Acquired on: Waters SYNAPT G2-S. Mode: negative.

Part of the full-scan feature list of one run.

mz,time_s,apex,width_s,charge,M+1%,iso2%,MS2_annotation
173.008,46,8.2e4,12,-,-,-,C6H5O6-
254.979,46,5.4e4,12,-,-,-,
112.988,46,1.3e4,29,-,-,-,
367.047,46,8.0e3,12,-,-,-,
347.021,46,6.0e3,12,-,-,-,
205.034,46,5.1e3,12,-,-,-,
238.890,46,4.5e3,17,-,-,-,
145.014,46,4.1e3,17,-,-,-,
305.048,46,3.9e3,12,-,-,-,
232.882,46,3.2e3,17,-,-,-,
307.063,46,2.4e3,12,-,-,-,
118.942,46,2.3e3,17,-,-,-,
327.029,46,1.4e3,40,-,-,-,
191.019,51,9.0e5,17,1,5,1,Citric acid; C6H8O7 [M-H]-
111.009,51,5.0e5,17,1,4,-,
167.020,51,1.5e5,13,1,6,-,
129.019,51,3.9e4,17,1,6,-,
449.017,51,8.5e3,13,-,-,-,
154.998,51,6.5e3,13,-,-,-,
130.998,51,6.1e3,17,-,-,-,
275.038,51,5.6e3,13,-,-,-,
381.024,51,4.2e3,17,-,-,-,
245.028,51,4.2e3,13,-,-,-,
127.004,51,3.8e3,13,-,-,-,
229.034,51,3.5e3,13,-,-,-,
101.025,51,3.1e3,20,-,-,-,
268.994,51,3.1e3,17,-,-,-,
291.032,51,3.1e3,13,-,-,-,
125.024,51,3.0e3,13,-,-,-,
287.038,51,2.9e3,17,-,-,-,
189.003,51,2.8e3,13,-,-,-,
333.043,51,2.8e3,13,-,-,-,
218.029,51,2.6e3,17,-,-,-,
236.970,51,2.2e3,13,-,-,-,
194.926,51,2.1e3,17,-,-,-,
174.040,51,1.9e3,13,-,-,-,
157.013,51,1.8e3,29,-,-,-,
259.044,51,1.7e3,17,-,-,-,
100.004,51,1.7e3,13,-,-,-,
141.019,51,1.5e3,17,-,-,-,
